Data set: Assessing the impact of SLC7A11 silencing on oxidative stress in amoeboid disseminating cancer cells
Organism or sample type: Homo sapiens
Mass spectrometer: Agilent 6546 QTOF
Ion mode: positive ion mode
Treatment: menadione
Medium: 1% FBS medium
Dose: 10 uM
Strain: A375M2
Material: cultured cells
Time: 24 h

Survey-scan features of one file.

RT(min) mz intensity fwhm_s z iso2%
0.40 143.153 1.2e4 18 - -
0.40 174.877 9.1e3 25 - -
0.47 129.138 1.2e4 11 - -
0.48 328.268 1.3e4 17 - -
0.50 120.935 2.5e4 8 - -
0.50 112.111 9.2e3 13 - -
0.50 243.897 7.0e3 26 - -
0.52 204.887 9.6e3 11 - -
0.58 126.935 1.4e4 17 - -
0.58 288.840 6.7e3 7 - -
0.62 101.949 1.8e4 10 - -
0.63 298.868 2.0e4 18 - -
0.63 218.888 7.5e3 27 - -
0.65 117.930 2.1e4 16 - -
0.65 118.927 8.4e3 45 - -
0.67 450.807 1.0e4 14 - -
0.67 252.863 7.2e3 16 - -
0.67 255.943 5.6e3 34 - -
0.68 236.898 3.6e4 31 - -
0.68 428.826 2.4e4 39 - -
0.68 282.891 8.8e3 15 - -
0.68 233.890 6.2e3 13 - -
0.70 116.940 3.1e4 45 - -
0.70 258.880 6.6e3 19 - -
0.72 102.925 3.6e4 51 - -
0.72 109.942 6.6e3 39 - -
0.72 626.769 6.0e3 37 - -
0.73 239.965 1.2e4 39 - -
0.75 218.909 7.3e3 38 - -
0.77 436.820 6.8e3 25 - -
0.80 804.710 6.2e3 21 - -
0.83 302.890 2.3e4 28 - -
0.83 199.934 6.2e3 17 - -
0.85 198.917 1.7e4 25 - -
0.85 207.922 1.3e4 22 - -
0.85 152.907 6.5e3 25 - -
0.85 182.917 6.2e3 21 - -
0.87 590.800 2.1e4 25 1 -
0.87 420.854 1.2e4 26 - -
0.87 434.842 1.1e4 38 - -
0.87 612.780 9.2e3 23 - -
0.87 226.896 8.6e3 21 - -
0.87 306.889 7.5e3 20 - -
0.88 398.872 3.2e4 22 - -
0.88 278.905 1.5e4 23 - -
0.88 228.922 1.3e4 24 - -
0.88 314.877 1.1e4 27 - -
0.88 395.864 6.2e3 13 - -
0.88 302.901 5.7e3 17 - -
0.90 200.928 3.0e4 24 - -
0.90 358.880 1.2e4 23 - -
0.90 396.827 1.0e4 24 - -
0.92 766.763 1.0e4 29 - -
0.92 443.791 9.2e3 32 - -
0.92 200.937 7.2e3 37 - -
0.92 402.858 6.8e3 23 - -
0.92 788.742 6.6e3 27 - -
0.92 278.915 5.6e3 17 - -
0.93 414.837 3.3e4 24 - -
0.93 307.883 5.6e3 13 - -
0.95 552.854 2.7e4 83 1 -
0.95 574.833 1.3e4 31 - -
0.95 136.061 6.9e3 33 - -
0.97 596.815 6.7e3 27 - -
0.97 510.824 6.1e3 26 - -
0.97 198.961 6.0e3 14 - -
0.98 124.086 5.8e3 27 - -
1.02 196.915 1.4e4 35 - -
1.05 123.054 5.6e3 26 - -
1.07 412.860 3.1e4 36 - -
1.07 427.825 9.5e3 32 - -
1.07 750.794 6.6e3 34 - -
1.08 410.815 6.9e3 38 - -
1.10 619.753 6.9e3 31 - -
1.12 604.789 1.2e4 34 1 -
1.12 202.923 1.1e4 35 - -
1.12 610.805 1.0e4 33 - -
1.13 802.732 7.2e3 23 - -
1.13 394.849 5.8e3 39 - -
1.13 942.726 5.6e3 38 - -
1.17 786.764 7.5e3 19 - -
1.18 418.876 6.0e3 31 - -
1.18 594.838 5.5e3 21 - -
1.20 220.933 2.7e4 34 - -
1.20 588.822 2.4e4 21 1 11
1.20 962.728 7.4e3 20 - -
1.22 780.751 9.6e3 25 - -
1.22 603.786 6.3e3 25 - -
1.23 1138.689 6.2e3 21 - -
1.23 795.716 5.5e3 25 - -
1.27 922.003 1.3e4 116 1 -
1.27 926.759 5.8e3 23 - -
1.28 126.054 2.4e4 84 - -
1.28 252.142 1.4e4 96 - -
1.28 956.714 8.8e3 19 - -
1.28 103.955 5.9e3 39 - -
1.30 405.844 1.8e4 50 - -
1.30 904.795 5.6e3 9 - -
1.33 757.770 7.7e3 33 - -
1.35 1644.597 6.5e3 40 - -
1.37 728.817 1.1e4 40 - -
1.37 933.731 6.8e3 25 - -
1.38 1446.655 6.3e3 32 - -
1.40 581.807 2.6e4 31 - -
1.40 880.821 1.3e4 29 - -
1.42 1430.689 1.2e4 27 - -
1.42 1080.742 1.0e4 29 - -
1.42 1109.693 9.5e3 26 - -
1.42 1232.745 6.0e3 30 - -
1.42 1131.672 5.5e3 29 - -
1.43 1056.783 1.2e4 23 - -
1.43 1080.770 5.6e3 26 - -
1.45 528.896 3.1e4 30 - -
1.45 1254.727 1.8e4 31 1 -
1.45 704.858 1.5e4 30 - -
1.45 110.939 1.2e4 43 - -
1.45 1270.693 1.2e4 35 - -
1.47 1452.669 1.1e4 39 1 -
1.47 904.780 9.8e3 37 - -
1.47 1628.630 6.4e3 35 - -
1.47 1606.649 5.8e3 29 1 -
1.48 1078.763 2.7e4 35 1 -
1.50 902.800 2.9e4 41 - -
1.50 1094.730 2.5e4 41 - -
1.50 508.000 1.6e4 27 1 7
1.52 178.974 1.5e4 33 - -
1.53 726.838 3.6e4 42 - -
1.53 140.957 9.7e3 47 - -
1.53 354.937 5.5e3 28 - -
1.55 1102.723 5.7e3 60 - -
1.58 112.954 7.2e3 36 - -
1.62 1276.706 1.6e4 41 - -
1.63 918.767 2.9e4 52 - -
1.63 198.961 2.3e4 55 - -
1.63 200.956 5.5e3 53 - -
1.65 1468.635 1.2e4 45 - -
1.72 1298.699 5.5e3 20 - -
1.75 258.108 5.9e3 57 - -
1.77 1100.744 1.7e4 56 - -
1.78 1292.672 1.8e4 52 - -
1.78 567.846 7.4e3 63 - -
1.80 1132.695 6.8e3 8 - -
1.82 1116.709 2.1e4 61 - -
1.82 552.877 7.0e3 11 - -
1.85 1468.659 5.7e3 9 - -
1.87 1298.685 6.1e3 53 1 -
1.88 572.858 2.3e4 66 - -
1.88 1308.640 7.7e3 64 - -
1.88 551.868 6.6e3 62 - -
1.90 940.747 2.1e4 77 1 -
1.90 582.814 6.6e3 53 - -
1.92 924.782 1.8e4 61 1 -
1.93 121.050 2.7e4 69 - -
1.93 1132.677 1.0e4 75 1 -
1.95 396.895 2.8e4 64 - -
1.97 1330.616 6.2e3 47 - -
1.98 394.872 8.1e3 65 - -
1.98 1490.615 7.3e3 45 - -
2.00 748.819 1.8e4 72 1 11
2.00 956.715 1.5e4 57 1 15
2.00 214.926 1.3e4 14 - -
2.03 1078.772 6.9e3 6 - -
2.05 1314.652 9.0e3 36 - -
2.05 1122.724 8.1e3 46 - -
2.05 568.845 7.2e3 68 - -
2.07 764.785 2.6e4 66 1 -
2.07 1138.690 1.2e4 42 - -
2.07 354.858 5.7e3 79 - -
2.10 372.869 3.3e4 93 - -
2.15 946.762 8.4e3 53 - -
2.18 406.852 2.3e4 59 - -
2.18 552.871 6.4e3 16 - -
2.20 780.752 1.7e4 55 1 13
2.22 978.702 5.9e3 35 - -
2.25 594.838 8.7e3 56 - -
2.27 786.767 1.3e4 45 - -
2.28 962.728 1.0e4 53 - -
2.28 978.691 8.5e3 47 - -
2.28 1154.655 6.7e3 54 1 -
2.33 924.792 5.5e3 24 - -
2.37 770.800 8.3e3 56 1 -
2.38 588.823 3.5e4 56 - -
2.42 214.926 1.8e4 24 - -
2.48 102.925 3.3e4 60 - -
2.48 808.748 7.1e3 35 - -
2.50 196.915 1.5e4 60 - -
2.52 604.789 1.9e4 44 - -
2.52 410.816 1.1e4 39 - -
2.52 212.878 1.0e4 47 - -
2.52 394.849 8.4e3 42 - -
2.52 118.927 7.5e3 58 - -
2.52 123.054 5.7e3 21 - -
2.52 824.713 5.5e3 13 - -
2.53 246.933 8.6e3 43 - -
2.53 414.840 7.0e3 45 - -
2.53 278.905 5.7e3 38 - -
2.57 434.843 1.5e4 27 - -
2.58 802.732 9.1e3 35 - -
2.58 984.708 6.2e3 30 - -
2.58 298.868 5.5e3 25 - -
